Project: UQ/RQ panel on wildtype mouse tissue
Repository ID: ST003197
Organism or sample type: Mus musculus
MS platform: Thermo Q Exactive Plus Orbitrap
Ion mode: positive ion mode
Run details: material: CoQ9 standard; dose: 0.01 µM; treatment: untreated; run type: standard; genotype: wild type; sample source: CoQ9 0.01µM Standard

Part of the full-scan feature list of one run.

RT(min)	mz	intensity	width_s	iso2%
7.23	648.8	9.2e3	11	-
7.24	621.4	2.7e4	67	-
7.24	626.7	2.6e4	9	-
7.24	832.6	1.3e4	4	-
7.24	698.8	1.1e4	7	-
7.25	661.5	1.2e4	12	-
7.26	668.6	3.5e4	7	-
7.26	657.5	1.6e4	4	-
7.26	610.2	1.1e4	3	-
7.26	845.6	1.1e4	17	-
7.27	628.5	2.1e4	9	-
7.27	659.5	1.6e4	10	-
7.27	646.7	1.5e4	3	-
7.27	750.7	1.2e4	12	-
7.28	878.7	8.6e3	7	-
7.30	681.5	3.8e4	3	-
7.30	943.7	2.0e4	55	-
7.30	857.7	2.0e4	6	-
7.30	757.6	9.3e3	8	-
7.31	629.5	1.6e4	4	-
7.31	698.8	1.2e4	3	-
7.31	610.2	1.1e4	14	-
7.31	877.7	1.0e4	18	-
7.32	610.6	2.5e4	4	-
7.32	714.7	9.9e3	9	-
7.33	628.5	2.0e4	6	-
7.33	766.8	1.3e4	49	-
7.33	643.5	8.8e3	8	-
7.33	798.7	8.7e3	6	-
7.34	657.5	1.4e4	4	-
7.35	656.5	9.1e3	7	-
7.36	843.7	1.3e4	9	-
7.36	662.7	1.0e4	4	-
7.37	620.4	4.3e4	21	-
7.37	696.6	2.7e4	4	-
7.37	752.5	1.9e4	49	-
7.38	661.5	1.3e4	10	-
7.39	610.6	3.0e4	4	-
7.39	857.7	2.5e4	9	-
7.39	841.7	2.0e4	25	-
7.39	657.5	1.6e4	6	-
7.39	646.7	1.3e4	3	-
7.39	771.6	1.1e4	11	-
7.39	729.5	9.3e3	9	-
7.39	633.6	9.0e3	14	-
7.39	641.6	8.4e3	9	-
7.40	962.7	8.8e3	44	-
7.41	697.6	1.4e4	4	-
7.41	639.6	1.0e4	7	-
7.41	717.5	9.1e3	22	-
7.42	668.6	3.6e4	3	-
7.42	834.6	9.3e3	33	-
7.43	773.6	1.6e4	15	-
7.43	888.7	1.5e4	33	-
7.43	714.7	1.3e4	3	-
7.43	662.7	1.2e4	9	-
7.43	659.5	1.2e4	5	-
7.43	611.6	1.2e4	4	-
7.43	618.6	1.0e4	10	-
7.43	816.7	9.3e3	51	-
7.44	900.7	1.2e4	44	-
7.44	790.6	1.0e4	9	-
7.46	613.6	3.1e4	3	-
7.46	628.5	2.6e4	6	-
7.46	697.6	1.4e4	3	-
7.47	629.5	1.9e4	26	-
7.47	639.6	1.3e4	6	-
7.47	617.5	1.2e4	8	-
7.47	689.5	1.0e4	6	-
7.47	656.5	1.0e4	4	-
7.48	659.5	1.1e4	6	-
7.48	700.6	9.2e3	20	-
7.49	780.6	1.0e4	24	-
7.49	971.7	9.2e3	45	-
7.49	648.8	9.1e3	21	-
7.49	772.6	9.0e3	9	-
7.50	697.6	1.6e4	3	-
7.50	614.8	1.2e4	6	-
7.51	614.7	4.4e4	3	-
7.51	638.6	2.9e4	4	-
7.51	628.5	2.0e4	8	-
7.51	641.6	1.1e4	6	-
7.52	668.6	4.6e4	7	-
7.52	698.8	1.2e4	18	-
7.53	681.5	3.2e4	6	-
7.53	610.6	2.4e4	9	-
7.53	779.6	8.4e3	44	-
7.54	857.7	1.7e4	4	-
7.54	646.8	1.5e4	5	-
7.54	826.6	1.0e4	6	-
7.57	757.6	1.3e4	14	-
7.57	661.5	1.2e4	12	-
7.57	610.2	9.6e3	7	-
7.57	643.5	9.6e3	11	-
7.57	829.6	9.3e3	11	-
7.58	771.6	1.1e4	7	-
7.58	641.6	1.1e4	2	-
7.59	638.6	3.4e4	15	-
7.59	703.5	2.1e4	4	-
7.59	833.5	1.1e4	53	-
